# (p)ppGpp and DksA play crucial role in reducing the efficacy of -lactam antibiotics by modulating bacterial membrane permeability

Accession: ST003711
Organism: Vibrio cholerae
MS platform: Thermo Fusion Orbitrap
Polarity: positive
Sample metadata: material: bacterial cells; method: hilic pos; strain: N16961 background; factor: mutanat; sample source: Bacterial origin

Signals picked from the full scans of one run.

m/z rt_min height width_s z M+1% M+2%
486.5532 2.81 2.0e4 42 - - -
96.9219 2.81 2.0e4 49 - - -
408.6260 2.81 1.7e4 11 - - -
542.5145 2.81 1.0e4 30 - - -
284.0990 2.81 9.7e3 18 - - -
841.6009 2.81 9.1e3 18 - - -
880.5023 2.81 8.1e3 20 - - -
887.4546 2.81 7.8e3 7 - - -
437.6425 2.81 7.7e3 14 - - -
348.3262 2.81 6.7e3 19 - - -
124.0870 2.81 5.7e3 37 - - -
525.2809 2.81 5.4e3 16 - - -
205.0473 2.84 7.1e4 11 - - -
166.0724 2.84 4.8e4 14 - - -
275.0750 2.84 3.2e4 14 - - -
372.2435 2.84 2.8e4 9 1 41 -
326.1477 2.84 2.5e4 7 - - -
394.6493 2.84 2.4e4 21 - - -
520.1899 2.84 2.4e4 9 - - -
412.6207 2.84 2.3e4 14 - - -
819.7113 2.84 1.8e4 9 - - -
267.1339 2.84 1.6e4 7 - - -
838.6434 2.84 1.4e4 11 - - -
882.4997 2.84 1.4e4 7 - - -
137.1074 2.84 1.3e4 14 - - -
544.5119 2.84 1.1e4 19 - - -
822.6693 2.84 1.1e4 20 - - -
394.3177 2.84 1.1e4 7 - - -
546.5092 2.84 1.0e4 25 - - -
861.5695 2.84 1.0e4 20 - - -
843.5984 2.84 9.2e3 11 - - -
864.5278 2.84 9.1e3 20 - - -
302.2075 2.84 8.7e3 7 - - -
845.5956 2.84 8.2e3 20 - - -
380.6729 2.84 7.8e3 7 - - -
528.5380 2.84 7.6e3 16 - - -
820.6719 2.84 7.5e3 16 - - -
292.0463 2.84 7.5e3 18 - - -
885.4574 2.84 6.3e3 7 - - -
202.0126 2.84 6.3e3 9 - - -
72.0809 2.84 6.1e3 27 - - -
207.1590 2.84 5.9e3 49 - - -
302.7456 2.84 5.6e3 12 - - -
442.2566 2.87 1.6e4 23 - - -
817.7140 2.87 1.6e4 21 - - -
798.7816 2.87 1.3e4 11 - - -
773.8578 2.87 8.9e3 32 - - -
857.5746 2.87 8.7e3 16 - - -
126.0663 2.87 7.9e3 18 - - -
75.0999 2.87 6.2e3 49 - - -
803.7374 2.87 6.0e3 7 - - -
543.2046 2.90 3.4e4 9 - - -
228.2686 2.90 2.4e4 9 - - -
164.0567 2.90 1.7e4 18 - - -
781.6381 2.90 9.8e3 7 - - -
409.9782 2.93 5.8e4 9 - - -
499.8846 2.93 5.4e4 9 - - -
318.2024 2.93 5.1e4 12 1 14 -
168.0655 2.93 4.1e4 9 - - -
144.0656 2.93 3.5e4 9 - - -
483.9108 2.93 3.5e4 9 - - -
485.9080 2.93 3.4e4 9 - - -
320.1453 2.93 3.3e4 9 - - -
411.9756 2.93 3.2e4 9 - - -
575.8145 2.93 3.1e4 9 - - -
452.9712 2.93 2.5e4 9 - - -
573.8173 2.93 2.4e4 9 - - -
559.8405 2.93 2.2e4 9 - - -
566.1495 2.93 2.1e4 7 - - -
557.8433 2.93 1.9e4 7 - - -
503.8796 2.93 1.8e4 9 - - -
651.7444 2.93 1.5e4 7 - - -
577.8122 2.93 1.5e4 9 - - -
335.1578 2.93 1.2e4 7 - - -
429.9472 2.93 1.2e4 7 - - -
709.7028 2.93 1.2e4 7 - - -
635.7704 2.93 1.1e4 7 - - -
707.7052 2.93 1.1e4 9 - - -
561.8379 2.93 1.1e4 7 - - -
647.7494 2.93 1.0e4 7 - - -
725.6766 2.93 9.9e3 7 - - -
356.1582 2.93 8.4e3 11 - - -
543.8667 2.93 7.8e3 7 - - -
541.8695 2.93 6.1e3 7 - - -
501.8820 2.96 5.2e4 9 - - -
418.2183 2.96 2.1e4 9 - - -
649.7472 2.96 2.0e4 9 - - -
633.7732 2.96 1.7e4 9 - - -
349.1970 2.96 1.2e4 7 - - -
723.6797 2.96 1.1e4 7 - - -
631.7760 2.96 1.0e4 7 - - -
387.1510 2.99 7.2e4 5 - - -
162.0583 2.99 1.7e4 7 - - -
385.3426 2.99 1.4e4 9 - - -
379.1977 2.99 1.2e4 14 - - -
403.2553 2.99 1.1e4 19 - - -
318.1911 2.99 9.8e3 65 - - -
685.2034 2.99 7.5e3 86 - - -
359.2289 3.02 7.1e4 14 1 18 -
328.2230 3.02 3.7e4 16 1 23 -
392.2181 3.02 3.7e4 11 1 17 -
143.1179 3.02 3.5e4 18 - - -
226.0822 3.02 3.0e4 7 - - -
412.6205 3.02 2.5e4 9 - - -
155.0540 3.02 2.4e4 9 - - -
397.1838 3.02 1.4e4 16 - - -
398.6440 3.02 1.3e4 30 - - -
859.5717 3.02 1.2e4 21 - - -
472.5765 3.02 1.2e4 7 - - -
511.5750 3.02 7.4e3 20 - - -
882.4991 3.02 7.0e3 7 - - -
482.5586 3.02 6.7e3 7 - - -
315.2532 3.02 6.4e3 11 - - -
131.0816 3.02 6.1e3 23 - - -
273.8032 3.02 6.0e3 7 - - -
906.3868 3.02 6.0e3 16 - - -
226.1802 3.02 5.6e3 16 - - -
244.2635 3.05 5.6e4 9 - - -
127.0727 3.05 2.8e4 16 - - -
251.2047 3.05 1.0e4 335 - - -
495.6009 3.05 8.3e3 30 - - -
304.1867 3.08 5.7e4 11 - - -
358.2278 3.08 5.0e4 9 - - -
389.2395 3.08 3.7e4 9 - - -
342.1427 3.08 1.4e4 9 - - -
115.0754 3.08 7.0e3 139 - - -
324.1556 3.08 6.1e3 7 - - -
171.0279 3.11 4.1e4 18 - - -
364.1868 3.11 3.6e4 7 - - -
152.0046 3.11 1.4e4 18 - - -
444.2817 3.11 1.2e4 12 - - -
170.1037 3.11 1.1e4 16 - - -
151.0966 3.11 6.6e3 14 - - -
263.1390 3.14 8.0e4 7 - - -
150.1125 3.14 5.3e4 7 - - -
274.1761 3.14 3.6e4 7 - - -
446.2607 3.14 3.6e4 7 - - -
334.1973 3.14 3.2e4 7 - - -
328.1270 3.14 3.0e4 7 - - -
291.2279 3.14 2.7e4 9 - - -
399.2603 3.14 2.6e4 7 - - -
429.2709 3.14 2.3e4 9 - - -
314.2075 3.14 1.7e4 14 - - -
457.2479 3.14 1.3e4 9 - - -
443.2865 3.14 1.3e4 11 - - -
439.2916 3.14 1.2e4 9 - - -
336.0707 3.14 1.2e4 19 - - -
320.2947 3.14 1.1e4 11 - - -
385.2447 3.14 1.1e4 7 - - -
430.2661 3.14 1.1e4 7 - - -
402.8320 3.14 8.6e3 11 - - -
480.2805 3.14 8.0e3 60 - - -
133.0721 3.14 7.9e3 11 - - -
236.9153 3.14 7.3e3 27 - - -
377.1456 3.17 6.9e4 25 1 18 -
246.1448 3.17 6.7e4 5 - - -
428.3735 3.17 6.4e4 7 - - -
254.9668 3.17 4.7e4 11 - - -
320.1816 3.17 4.7e4 7 - - -
260.1605 3.17 4.4e4 7 - - -
460.2769 3.17 3.9e4 7 - - -
300.1918 3.17 3.8e4 9 - - -
229.1547 3.17 3.8e4 9 - - -
121.0397 3.17 3.6e4 5 - - -
331.1982 3.17 3.4e4 9 - - -
330.2024 3.17 3.1e4 7 - - -
83.0605 3.17 2.4e4 278 - - -
317.1823 3.17 2.4e4 7 - - -
490.2648 3.17 2.0e4 152 - - -
228.2322 3.17 1.9e4 85 - - -
328.8995 3.17 1.8e4 12 - - -
415.1015 3.17 1.8e4 27 - - -
113.0477 3.17 1.6e4 18 - - -
270.2427 3.17 1.4e4 7 - - -
298.1150 3.17 1.4e4 18 - - -
366.0829 3.17 1.2e4 7 - - -
224.0908 3.17 1.2e4 14 - - -
415.2550 3.17 1.2e4 7 - - -
260.1856 3.17 1.2e4 21 - - -
312.9255 3.17 1.1e4 12 - - -
486.2923 3.17 9.4e3 7 - - -
165.1135 3.17 9.3e3 16 - - -
425.2760 3.17 7.5e3 7 - - -
221.1383 3.17 7.4e3 37 - - -
255.2431 3.17 7.1e3 88 - - -
320.1615 3.17 6.7e3 9 - - -
355.9182 3.17 5.9e3 11 - - -
227.2230 3.17 5.9e3 30 - - -
235.1904 3.17 5.6e3 166 - - -
276.1554 3.20 3.6e4 7 - - -
242.2843 3.20 2.1e4 55 - - -
304.2482 3.20 1.8e4 41 - - -
238.9929 3.20 1.6e4 11 - - -
95.0241 3.20 1.4e4 25 - - -
256.2635 3.20 1.0e4 23 - - -
330.8970 3.20 1.0e4 9 - - -
314.1113 3.20 8.9e3 9 - - -
368.2415 3.20 8.4e3 71 - - -
448.2542 3.20 7.8e3 156 - - -
99.0806 3.20 7.2e3 175 - - -
